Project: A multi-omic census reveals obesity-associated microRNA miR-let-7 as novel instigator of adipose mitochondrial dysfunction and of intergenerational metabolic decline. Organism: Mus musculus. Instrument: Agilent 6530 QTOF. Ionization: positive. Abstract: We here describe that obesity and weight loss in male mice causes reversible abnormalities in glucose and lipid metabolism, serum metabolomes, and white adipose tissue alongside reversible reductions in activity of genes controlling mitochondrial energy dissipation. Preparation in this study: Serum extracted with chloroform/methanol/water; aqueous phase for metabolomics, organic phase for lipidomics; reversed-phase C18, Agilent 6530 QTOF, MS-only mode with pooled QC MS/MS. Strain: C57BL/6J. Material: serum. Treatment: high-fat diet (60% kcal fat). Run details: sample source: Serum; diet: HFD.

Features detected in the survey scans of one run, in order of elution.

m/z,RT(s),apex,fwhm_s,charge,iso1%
664.306,366,7.8e2,3,-,-
279.096,366,1.8e3,2,-,-
223.174,366,1.2e3,3,-,-
90.508,366,7.6e2,4,-,-
691.249,367,3.2e3,4,1,42
270.315,367,3.0e3,2,-,-
300.290,367,9.7e2,2,-,-
243.099,367,1.1e3,2,-,-
145.985,367,9.9e2,12,-,-
109.101,367,8.0e2,1,-,-
195.174,368,3.1e3,2,-,-
177.164,368,1.8e3,2,-,-
735.276,368,1.0e3,4,-,-
341.358,368,1.2e3,5,-,-
239.163,369,1.5e3,2,-,-
943.996,369,1.1e3,3,-,-
90.976,369,7.1e2,4,-,-
366.239,369,1.2e3,2,-,-
104.105,369,7.4e2,2,-,-
121.139,369,2.2e3,8,-,-
524.369,369,9.6e2,15,-,-
198.184,369,7.9e2,2,-,-
342.372,370,3.0e3,2,1,31
247.132,370,1.8e3,2,-,-
121.170,371,1.0e3,2,-,-
267.160,371,8.1e2,2,-,-
255.161,372,3.0e3,2,-,-
140.068,372,2.1e3,11,-,-
332.205,372,8.4e2,9,-,-
923.012,372,2.5e3,69,1,18
420.315,372,2.1e3,3,1,23
272.187,372,1.5e3,2,-,-
167.109,373,7.2e2,3,-,-
409.229,373,1.1e3,5,-,-
276.161,374,1.9e3,4,-,-
242.176,374,1.1e3,2,-,-
480.235,374,7.5e2,3,1,50
178.122,374,7.0e2,21,-,-
335.215,374,7.0e2,3,-,-
156.040,374,7.7e2,4,-,-
487.171,375,1.0e3,4,1,34
457.273,375,1.0e3,10,-,-
90.507,375,8.7e2,3,-,-
503.140,375,7.2e2,3,-,-
288.168,375,8.5e2,1,-,-
241.179,376,1.1e3,2,-,-
106.085,376,9.3e2,12,-,-
158.964,376,7.6e2,3,-,-
261.148,376,3.1e3,3,-,-
479.225,376,2.1e3,7,1,36
351.209,376,7.6e2,2,-,-
205.143,377,1.0e3,10,-,-
279.154,377,1.2e3,2,-,-
495.200,377,9.7e2,8,-,-
147.982,377,6.9e2,3,-,-
294.172,377,9.3e2,2,-,-
263.131,378,1.3e3,2,-,-
330.334,378,1.3e3,3,1,31
145.078,378,7.6e2,2,-,-
195.174,378,2.1e3,2,-,-
524.373,378,7.7e2,6,-,-
279.157,378,1.7e3,4,-,-
182.980,378,9.7e2,4,-,-
558.419,378,7.8e2,5,-,-
223.990,379,9.9e2,8,-,-
323.183,380,7.4e2,5,-,-
277.148,380,1.6e3,3,-,-
457.277,380,1.2e3,2,1,43
158.963,380,1.0e3,3,-,-
309.132,381,2.6e3,2,-,-
249.206,381,2.2e3,2,-,-
249.111,381,1.1e3,5,-,-
304.178,381,1.1e3,3,-,-
421.319,381,6.8e2,2,-,-
271.190,381,2.5e3,2,-,-
121.171,381,1.1e3,4,-,-
524.374,381,9.6e2,3,-,-
113.059,381,7.5e2,4,-,-
266.229,381,6.9e2,2,-,-
342.372,382,2.4e3,3,1,34
172.172,382,1.1e3,3,-,-
136.052,383,7.9e2,5,-,-
362.250,383,7.6e2,2,-,-
402.239,383,2.5e3,3,1,27
367.211,383,2.1e3,3,-,-
345.228,383,2.0e3,2,-,-
264.268,383,1.3e3,2,-,-
425.227,383,7.5e2,2,-,-
263.129,383,2.0e3,4,-,-
418.278,383,9.8e2,3,-,-
307.098,383,9.5e2,2,-,-
182.976,383,7.8e2,5,-,-
327.213,383,7.6e2,2,-,-
141.960,384,1.4e3,5,-,-
173.083,384,7.3e2,3,-,-
89.507,384,7.0e2,4,-,-
439.209,384,2.2e3,4,1,27
145.078,384,8.3e2,2,-,-
487.165,385,1.4e3,6,-,-
482.216,385,8.7e2,4,-,-
132.101,385,8.5e2,8,-,-
269.179,385,1.6e3,5,-,-
457.271,385,1.4e3,4,-,-
311.187,385,3.0e3,2,-,-
121.140,385,2.1e3,15,-,-
493.244,385,9.7e2,4,-,-
421.324,385,9.6e2,5,-,-
402.244,385,8.3e2,3,-,-
332.333,386,3.2e3,3,1,31
137.132,386,1.4e3,3,-,-
147.074,386,7.7e2,5,-,-
473.133,386,2.2e3,2,1,27
452.203,386,1.2e3,3,-,-
421.318,386,9.5e2,2,-,-
173.078,386,7.6e2,3,-,-
482.367,387,1.1e3,3,-,-
394.315,388,8.9e2,3,-,-
443.304,388,7.7e2,4,-,-
468.309,388,2.1e3,3,1,37
114.067,388,1.9e3,53,-,-
426.150,388,1.0e3,1,-,-
243.138,388,9.1e2,2,-,-
140.069,389,1.9e3,16,-,-
279.096,389,1.2e3,3,-,-
524.369,389,1.0e3,7,-,-
156.043,389,9.5e2,3,-,-
293.163,389,8.4e2,2,-,-
351.205,389,6.7e2,6,-,-
342.374,390,1.0e3,2,-,-
404.248,390,9.1e2,3,-,-
395.256,390,7.7e2,6,-,-
298.349,390,6.7e2,3,-,-
511.100,390,1.1e3,2,-,-
342.372,391,9.0e2,5,-,-
860.608,391,8.8e2,12,-,-
332.208,391,6.9e2,4,-,-
297.244,391,8.1e2,3,-,-
178.124,391,7.6e2,17,-,-
205.143,392,7.7e2,6,-,-
333.205,392,7.4e2,3,-,-
512.335,392,1.3e3,2,-,-
507.259,392,1.2e3,3,-,-
337.227,392,1.1e3,2,-,-
523.235,392,9.4e2,2,-,-
393.246,392,6.9e2,2,-,-
351.215,392,6.9e2,3,-,-
360.340,393,2.2e3,8,1,28
340.363,393,9.5e2,1,-,-
487.177,393,9.4e2,5,-,-
300.217,393,7.2e2,4,-,-
283.192,394,1.3e3,3,-,-
521.259,394,6.9e2,4,-,-
305.173,394,2.4e3,3,-,-
487.170,394,1.3e3,2,-,-
293.174,394,1.3e3,4,-,-
267.161,394,1.1e3,4,-,-
145.113,394,7.5e2,5,-,-
559.227,394,9.3e2,3,-,-
466.220,394,8.5e2,3,-,-
471.175,395,1.5e3,3,1,31
351.204,395,6.9e2,2,-,-
309.133,395,8.5e2,11,-,-
243.137,395,7.6e2,2,-,-
100.185,395,7.0e2,9,-,-
293.178,395,1.2e3,5,-,-
136.050,395,8.9e2,8,-,-
245.112,395,7.0e2,2,-,-
430.389,396,3.2e3,2,1,26
335.220,396,9.2e2,4,-,-
417.294,396,8.5e2,2,-,-
494.325,396,3.1e3,4,1,31
516.308,396,1.2e3,4,-,-
226.950,396,6.9e2,4,-,-
455.313,397,6.8e2,3,-,-
135.116,398,7.3e2,3,-,-
312.364,398,1.0e3,2,-,-
503.311,398,9.7e2,1,-,-
153.129,398,8.4e2,3,-,-
329.230,398,7.8e2,5,-,-
806.464,398,7.0e2,4,-,-
373.255,398,8.4e2,2,-,-
524.363,398,7.0e2,5,-,-
457.271,399,2.2e3,12,-,-
158.153,399,9.0e2,17,-,-
455.304,399,7.6e2,4,-,-
434.329,399,7.4e2,5,-,-
136.054,399,7.0e2,4,-,-
106.085,399,6.9e2,6,-,-
223.989,399,6.8e2,11,-,-
100.156,399,1.5e3,6,-,-
145.079,399,1.3e3,6,-,-
395.257,399,1.2e3,9,-,-
351.213,399,9.3e2,16,-,-
859.604,400,1.9e3,14,-,-
269.212,400,1.2e3,2,-,-
122.092,400,1.2e3,11,-,-
393.240,400,1.1e3,2,-,-
333.208,400,7.8e2,4,-,-
285.203,401,9.9e2,3,-,-
544.341,401,3.9e3,3,1,42
333.281,401,1.1e3,2,-,-
147.983,401,1.0e3,19,-,-
178.120,401,8.4e2,3,-,-
411.252,401,7.3e2,4,-,-
468.420,401,1.3e3,3,1,47
566.323,401,1.2e3,3,-,-
542.322,402,4.0e3,3,1,39
65.019,402,7.3e2,15,-,-
481.242,402,2.3e3,3,-,-
502.164,402,2.1e3,2,-,-
145.113,402,8.5e2,3,-,-
281.247,402,8.3e2,4,-,-
342.371,402,7.5e2,8,-,-
590.322,402,2.5e3,2,1,35
502.292,402,2.4e3,2,1,37
135.117,402,1.5e3,4,-,-
354.221,402,8.5e2,3,-,-
100.185,402,7.9e2,15,-,-
64.081,402,7.4e2,5,-,-
353.213,403,3.9e3,3,-,-
297.242,403,1.9e3,5,-,-
342.368,403,8.0e2,3,-,-
192.181,403,9.2e2,3,-,-
209.188,403,8.7e2,3,-,-
494.318,403,8.6e2,4,-,-
500.274,403,7.5e2,2,-,-
457.274,403,2.4e3,8,-,-
478.294,403,2.4e3,3,1,27
217.105,403,1.0e3,16,-,-
253.217,403,9.6e2,3,-,-
434.332,404,7.7e2,4,-,-
417.303,404,7.2e2,2,-,-
170.097,404,1.2e3,2,-,-
409.225,404,7.7e2,3,-,-
381.262,404,2.5e3,3,1,26
337.105,404,2.3e3,3,-,-
376.306,404,1.7e3,3,-,-
184.986,404,1.0e3,11,-,-
308.193,405,1.9e3,5,-,-
482.331,405,7.8e2,2,-,-
323.164,405,2.2e3,5,-,-
395.252,405,1.7e3,5,-,-
147.080,405,9.9e2,3,-,-
321.240,405,7.4e2,3,-,-
1034.751,405,1.2e3,5,1,72
634.309,405,1.2e3,3,1,43
147.074,405,9.6e2,2,-,-
319.224,405,6.8e2,4,-,-
327.213,405,6.8e2,2,-,-
399.359,406,1.3e3,3,-,-
367.245,406,7.7e2,4,-,-
746.446,406,7.4e2,2,-,-
421.326,406,3.7e3,5,-,-
285.207,406,1.8e3,6,-,-
406.203,406,1.0e3,24,-,-
582.292,406,9.3e2,4,-,-
864.506,406,7.4e2,4,-,-
342.374,406,1.1e3,4,-,-
182.189,407,7.0e2,5,-,-
274.275,407,7.7e2,3,-,-
486.427,407,7.6e2,1,-,-
610.309,407,3.2e3,3,1,33
1039.672,407,1.7e3,2,1,76
600.273,407,8.2e2,3,-,-
121.170,408,1.1e3,2,-,-
341.237,408,1.1e3,2,-,-
358.266,408,9.2e2,3,-,-
353.233,408,7.2e2,2,-,-
105.111,408,2.8e3,5,-,-
363.216,408,1.9e3,3,-,-
140.070,408,1.1e3,4,-,-
678.300,408,9.9e2,3,-,-
600.285,408,7.5e2,4,-,-
382.440,408,2.0e3,2,-,-
124.086,408,8.3e2,12,-,-
335.216,409,8.3e2,1,-,-
386.401,409,1.0e3,2,-,-
209.154,409,2.4e3,2,-,-
100.157,409,1.3e3,5,-,-
158.155,409,7.3e2,3,-,-
100.183,410,8.3e2,4,-,-
352.339,410,1.6e3,28,-,-
501.164,410,1.2e3,10,-,-
899.442,410,8.8e2,13,-,-
455.314,410,8.5e2,3,-,-
257.303,411,7.8e2,7,-,-
121.171,411,1.2e3,3,-,-
217.108,411,1.0e3,2,-,-
355.263,411,7.9e2,2,-,-
411.254,411,7.9e2,11,-,-
136.050,411,7.5e2,6,-,-
434.333,412,1.3e3,12,-,-
178.122,412,1.0e3,8,-,-
228.268,412,2.3e3,23,1,27
458.272,412,7.9e2,6,-,-
422.322,413,7.3e2,2,-,-
243.136,413,6.9e2,3,-,-
121.140,413,2.2e3,28,-,-
391.281,413,8.2e2,11,-,-
443.304,414,1.3e3,14,-,-
200.203,414,3.4e3,3,-,-
287.162,414,1.6e3,2,-,-
100.155,414,1.5e3,6,-,-
158.153,414,9.2e2,8,-,-
353.338,414,7.2e2,4,-,-
485.193,414,1.9e3,4,1,34
145.080,414,1.4e3,3,-,-
922.550,414,9.6e2,5,1,43
409.217,414,8.2e2,2,-,-
354.287,415,2.4e3,1,-,-
804.488,415,1.1e3,5,1,75
337.229,415,8.6e2,4,-,-
997.689,415,8.0e2,22,-,-
968.623,415,6.8e2,4,1,53
455.313,415,1.0e3,3,-,-
411.246,415,7.1e2,6,-,-
102.088,415,7.0e2,4,-,-
327.078,416,3.6e3,2,-,-
315.194,416,1.3e3,2,-,-
100.184,416,8.0e2,6,-,-
371.254,416,8.1e2,11,-,-
393.246,416,1.6e3,10,1,37
147.986,416,8.1e2,3,-,-
261.130,416,7.5e2,5,-,-
273.167,416,7.0e2,9,-,-
333.206,416,6.8e2,3,-,-
136.053,416,6.7e2,3,-,-
485.191,417,1.9e3,13,-,-
319.224,417,1.2e3,18,-,-
182.190,417,1.0e3,6,-,-
447.341,417,9.3e2,5,-,-
243.133,417,1.2e3,6,-,-
297.242,417,1.0e3,13,-,-
90.508,417,1.0e3,11,-,-
899.439,417,9.7e2,6,1,55
760.580,417,7.6e2,3,-,-
454.294,418,1.7e3,3,-,-
122.093,418,1.5e3,20,-,-
458.278,418,1.2e3,10,-,-
395.258,418,6.9e2,4,-,-
60.045,418,2.8e3,47,-,-
217.104,418,1.5e3,11,-,-
501.171,418,8.4e2,3,-,-
104.191,418,7.3e2,3,-,-
476.274,418,8.9e2,2,-,-
337.235,418,7.5e2,2,-,-
173.077,419,7.3e2,3,-,-
452.519,419,2.6e3,2,-,-
147.983,419,9.9e2,5,-,-
586.309,419,8.4e2,4,-,-
182.191,420,8.0e2,6,-,-
997.697,420,7.9e2,5,-,-
493.150,420,2.8e3,2,1,43
59.061,420,1.5e3,3,-,-
367.241,420,9.3e2,2,-,-
325.225,420,2.3e3,2,-,-
366.239,420,1.5e3,3,-,-
124.086,420,1.0e3,2,-,-
105.109,420,9.1e2,4,-,-
416.300,420,7.6e2,3,-,-
340.359,421,1.7e3,28,-,-
271.155,421,8.1e2,4,-,-
227.123,421,1.7e3,2,-,-
417.301,421,1.3e3,6,-,-
147.077,421,7.1e2,5,-,-
546.357,421,1.9e3,4,1,39
417.295,421,1.1e3,3,-,-
568.334,421,9.6e2,5,-,-
414.426,422,8.9e2,4,-,-
65.019,422,8.0e2,13,-,-
221.153,422,1.3e3,3,-,-
114.065,422,1.2e3,2,-,-
238.181,422,1.0e3,2,-,-
178.124,422,7.1e2,3,-,-
263.076,422,6.8e2,3,-,-
337.223,423,8.0e2,3,-,-
294.183,423,6.7e2,3,-,-
327.381,423,2.8e3,9,-,-
103.131,423,8.9e2,25,-,-
980.588,423,8.7e2,5,-,-
114.069,423,1.2e3,2,-,-
862.528,423,1.1e3,5,-,-
392.170,423,8.4e2,3,-,-
379.264,423,7.5e2,2,-,-
293.175,424,2.4e3,18,-,-
337.226,424,9.3e2,6,-,-
458.283,424,8.9e2,3,-,-
158.964,424,1.2e3,11,-,-
422.325,424,1.2e3,7,-,-
455.300,424,9.1e2,4,-,-
406.205,424,1.2e3,7,-,-
147.077,424,7.4e2,2,-,-
861.613,425,7.1e2,10,-,-
226.951,425,1.3e3,10,-,-
100.156,425,1.4e3,8,-,-
143.959,425,7.2e2,15,-,-
135.002,426,6.8e2,17,-,-
313.236,426,3.4e3,5,-,-
357.260,426,2.5e3,4,1,32
330.267,426,1.2e3,4,-,-
